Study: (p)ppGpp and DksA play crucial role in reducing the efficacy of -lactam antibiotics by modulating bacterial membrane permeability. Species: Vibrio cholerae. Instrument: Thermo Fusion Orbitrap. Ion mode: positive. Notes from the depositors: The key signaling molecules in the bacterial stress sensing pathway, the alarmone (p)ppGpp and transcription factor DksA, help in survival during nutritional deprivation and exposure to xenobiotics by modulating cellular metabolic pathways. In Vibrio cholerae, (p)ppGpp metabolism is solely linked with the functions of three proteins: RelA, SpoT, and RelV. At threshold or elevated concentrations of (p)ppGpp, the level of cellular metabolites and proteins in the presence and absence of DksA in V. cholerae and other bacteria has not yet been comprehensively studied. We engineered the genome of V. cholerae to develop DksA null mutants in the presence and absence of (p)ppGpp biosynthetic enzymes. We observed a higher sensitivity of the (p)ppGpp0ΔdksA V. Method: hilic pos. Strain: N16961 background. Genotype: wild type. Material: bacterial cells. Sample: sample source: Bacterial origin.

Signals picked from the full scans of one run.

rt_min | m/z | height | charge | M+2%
17.49 | 129.1275 | 5.9e3 | - | -
17.52 | 84.0445 | 1.2e4 | - | -
17.52 | 199.1329 | 7.1e3 | - | -
17.52 | 201.1485 | 5.6e3 | - | -
17.52 | 114.0765 | 5.6e3 | - | -
17.55 | 200.8939 | 6.1e3 | - | -
17.55 | 141.1275 | 5.6e3 | - | -
17.55 | 167.1431 | 5.5e3 | - | -
17.58 | 219.0176 | 1.4e4 | - | -
17.58 | 392.6519 | 6.5e3 | - | -
17.58 | 485.0734 | 5.6e3 | - | -
17.64 | 302.7456 | 7.3e3 | - | -
17.64 | 204.1231 | 6.4e3 | - | -
17.64 | 113.0823 | 5.6e3 | - | -
17.67 | 263.2494 | 9.8e3 | - | -
17.67 | 126.0663 | 7.1e3 | - | -
17.67 | 212.8423 | 6.2e3 | - | -
17.67 | 309.2274 | 5.9e3 | - | -
17.67 | 366.7306 | 5.9e3 | - | -
17.70 | 195.0877 | 1.1e4 | - | -
17.70 | 345.0871 | 6.6e3 | - | -
17.73 | 195.1228 | 1.6e4 | - | -
17.73 | 167.0485 | 5.6e3 | - | -
17.75 | 213.1486 | 6.3e3 | - | -
17.75 | 414.6181 | 6.0e3 | - | -
17.78 | 429.0889 | 1.1e4 | - | -
17.78 | 176.0931 | 8.2e3 | - | -
17.78 | 123.1169 | 7.9e3 | - | -
17.78 | 116.0957 | 5.8e3 | - | -
17.81 | 465.1424 | 6.7e4 | - | -
17.81 | 143.1067 | 2.1e4 | - | -
17.81 | 145.0972 | 8.6e3 | - | -
17.81 | 155.0815 | 5.8e3 | - | -
17.81 | 133.0795 | 5.7e3 | - | -
17.81 | 368.7225 | 5.4e3 | - | -
17.84 | 278.9556 | 9.0e3 | - | -
17.84 | 114.0550 | 7.5e3 | - | -
17.84 | 185.0921 | 6.5e3 | - | -
17.84 | 202.1438 | 5.7e3 | - | -
17.84 | 546.6532 | 5.7e3 | - | -
17.87 | 159.1016 | 6.6e3 | - | -
17.87 | 126.0914 | 6.5e3 | - | -
17.87 | 253.1799 | 6.4e3 | - | -
17.87 | 274.2459 | 5.8e3 | - | -
17.90 | 158.0812 | 7.3e3 | - | -
17.90 | 113.0962 | 6.0e3 | - | -
17.90 | 129.0772 | 5.5e3 | - | -
17.93 | 106.0652 | 6.0e3 | - | -
17.93 | 392.6575 | 5.9e3 | - | -
17.96 | 213.1849 | 1.1e4 | - | -
17.96 | 116.9860 | 8.2e3 | - | -
17.96 | 376.2596 | 7.3e3 | - | -
17.96 | 252.9188 | 7.0e3 | - | -
17.96 | 236.8314 | 6.1e3 | - | -
17.99 | 72.0445 | 8.6e3 | - | -
17.99 | 106.0864 | 8.1e3 | - | -
17.99 | 134.0601 | 7.1e3 | - | -
17.99 | 328.7356 | 6.7e3 | - | -
17.99 | 164.0918 | 5.7e3 | - | -
18.02 | 95.0605 | 1.0e4 | - | -
18.05 | 137.1325 | 5.2e4 | - | -
18.05 | 98.9755 | 2.0e4 | - | -
18.05 | 371.1014 | 1.5e4 | - | -
18.05 | 111.0806 | 1.4e4 | - | -
18.05 | 141.0053 | 5.7e3 | - | -
18.08 | 446.1195 | 3.4e4 | - | -
18.08 | 483.0760 | 1.9e4 | - | -
18.08 | 284.7795 | 5.8e3 | - | -
18.11 | 160.0455 | 8.2e3 | - | -
18.11 | 135.1169 | 6.3e3 | - | -
18.14 | 466.1398 | 2.7e4 | - | -
18.14 | 169.1223 | 1.2e4 | - | -
18.17 | 73.0650 | 1.9e4 | - | -
18.17 | 200.1726 | 1.5e4 | - | -
18.17 | 195.9771 | 9.6e3 | - | -
18.17 | 227.2006 | 9.3e3 | - | -
18.17 | 162.0761 | 8.0e3 | - | -
18.17 | 283.2632 | 6.8e3 | - | -
18.17 | 218.9433 | 5.4e3 | - | -
18.20 | 234.1336 | 1.4e4 | - | -
18.20 | 128.1071 | 7.4e3 | - | -
18.20 | 323.2987 | 5.8e3 | - | -
18.23 | 140.1152 | 2.1e4 | - | -
18.23 | 255.2319 | 1.6e4 | - | -
18.23 | 158.9965 | 1.5e4 | - | -
18.23 | 118.0686 | 1.5e4 | - | -
18.23 | 195.1228 | 1.5e4 | - | -
18.23 | 176.0927 | 7.7e3 | - | -
18.23 | 171.1016 | 7.3e3 | - | -
18.23 | 334.3034 | 6.7e3 | - | -
18.23 | 165.0910 | 5.7e3 | - | -
18.26 | 447.1166 | 2.5e4 | - | -
18.26 | 466.1486 | 7.3e3 | - | -
18.26 | 97.0649 | 7.2e3 | - | -
18.29 | 167.1067 | 1.1e4 | - | -
18.29 | 197.1536 | 1.1e4 | - | -
18.29 | 200.8939 | 5.7e3 | - | -
18.32 | 96.0445 | 9.0e3 | - | -
18.32 | 79.0544 | 7.2e3 | - | -
18.35 | 171.1380 | 2.4e4 | - | -
18.35 | 127.1118 | 1.0e4 | - | -
18.35 | 183.1016 | 9.8e3 | - | -
18.35 | 176.0933 | 7.3e3 | - | -
18.35 | 133.0795 | 6.4e3 | - | -
18.35 | 234.9172 | 5.8e3 | - | -
18.35 | 169.0860 | 5.6e3 | - | -
18.38 | 153.1274 | 3.0e4 | - | -
18.38 | 151.9746 | 8.3e3 | - | -
18.38 | 129.0911 | 8.2e3 | - | -
18.38 | 138.1359 | 7.9e3 | - | -
18.38 | 109.0649 | 6.7e3 | - | -
18.38 | 214.8500 | 6.5e3 | - | -
18.43 | 195.1228 | 1.4e4 | - | -
18.43 | 256.1908 | 7.6e3 | - | -
18.43 | 177.1121 | 7.3e3 | - | -
18.43 | 309.2466 | 6.7e3 | - | -
18.43 | 142.1227 | 5.7e3 | - | -
18.43 | 280.9498 | 5.5e3 | - | -
18.46 | 420.3190 | 3.7e4 | - | -
18.46 | 537.1658 | 7.4e3 | - | -
18.46 | 235.1904 | 7.2e3 | - | -
18.49 | 334.7903 | 7.7e3 | - | -
18.52 | 104.0707 | 1.8e4 | - | -
18.52 | 283.2247 | 7.0e3 | - | -
18.52 | 286.8026 | 5.9e3 | - | -
18.55 | 185.1536 | 1.4e4 | - | -
18.55 | 141.0911 | 1.3e4 | - | -
18.55 | 215.1642 | 1.2e4 | - | -
18.55 | 83.0857 | 8.0e3 | - | -
18.55 | 388.7202 | 6.2e3 | - | -
18.55 | 201.1485 | 6.1e3 | - | -
18.55 | 270.8105 | 6.1e3 | - | -
18.55 | 270.8849 | 6.1e3 | - | -
18.55 | 372.3191 | 5.6e3 | - | -
18.58 | 177.0071 | 1.8e4 | - | -
18.58 | 86.0602 | 1.3e4 | - | -
18.58 | 207.1744 | 1.2e4 | - | -
18.58 | 153.0911 | 9.4e3 | - | -
18.58 | 168.1231 | 9.1e3 | - | -
18.58 | 157.0860 | 8.8e3 | - | -
18.58 | 170.1176 | 7.2e3 | - | -
18.58 | 286.7765 | 6.9e3 | - | -
18.58 | 274.8265 | 6.4e3 | - | -
18.61 | 124.0394 | 5.7e4 | - | -
18.61 | 81.0700 | 2.2e4 | - | -
18.61 | 278.9518 | 1.7e4 | - | -
18.61 | 241.2162 | 1.2e4 | - | -
18.61 | 122.0601 | 9.1e3 | - | -
18.61 | 179.0637 | 7.0e3 | - | -
18.61 | 137.0250 | 6.3e3 | - | -
18.61 | 202.1074 | 6.1e3 | - | -
18.61 | 223.1693 | 6.0e3 | - | -
18.64 | 134.0813 | 1.3e4 | - | -
18.67 | 305.2516 | 2.5e4 | - | -
18.67 | 87.0442 | 9.0e3 | - | -
18.67 | 173.0921 | 6.9e3 | - | -
18.67 | 125.0598 | 6.9e3 | - | -
18.67 | 284.7795 | 6.3e3 | - | -
18.70 | 111.1169 | 3.0e4 | - | -
18.70 | 234.2428 | 2.2e4 | 1 | -
18.70 | 195.1227 | 1.3e4 | - | -
18.70 | 201.1121 | 6.0e3 | - | -
18.73 | 187.1329 | 8.1e3 | - | -
18.73 | 75.0918 | 7.4e3 | - | -
18.73 | 114.1064 | 6.5e3 | - | -
18.76 | 176.0925 | 6.9e3 | - | -
18.76 | 172.0969 | 6.8e3 | - | -
18.76 | 185.0921 | 5.6e3 | - | -
18.79 | 217.2162 | 1.3e4 | - | -
18.79 | 138.9195 | 1.1e4 | - | -
18.79 | 124.0758 | 6.0e3 | - | -
18.82 | 253.1799 | 6.5e3 | - | -
18.85 | 110.0601 | 1.2e4 | - | -
18.85 | 217.1799 | 6.5e3 | - | -
18.85 | 253.2163 | 6.1e3 | - | -
18.88 | 115.0755 | 1.6e4 | - | -
18.88 | 127.0754 | 1.2e4 | - | -
18.88 | 183.1380 | 8.3e3 | - | -
18.88 | 298.2207 | 6.4e3 | - | -
18.91 | 174.1601 | 3.0e4 | - | -
18.91 | 252.8628 | 6.4e3 | - | -
18.94 | 195.1228 | 1.8e4 | - | -
18.94 | 159.1128 | 1.8e4 | - | -
18.94 | 89.0599 | 1.5e4 | - | -
18.94 | 155.1067 | 1.3e4 | - | -
18.94 | 262.9779 | 5.6e3 | - | -
18.97 | 100.0758 | 2.2e4 | - | -
18.97 | 366.7306 | 5.7e3 | - | -
19.00 | 151.0965 | 2.2e4 | - | -
19.00 | 190.1074 | 7.9e3 | - | -
19.00 | 129.0659 | 6.9e3 | - | -
19.00 | 410.7203 | 6.6e3 | - | -
19.00 | 235.1904 | 6.5e3 | - | -
19.00 | 374.8272 | 5.8e3 | - | -
19.00 | 166.1074 | 5.5e3 | - | -
19.03 | 114.0663 | 1.1e4 | - | -
19.03 | 186.0431 | 5.8e3 | - | -
19.03 | 191.1278 | 5.5e3 | - | -
19.03 | 141.1135 | 5.5e3 | - | -
19.06 | 107.0704 | 2.6e4 | - | -
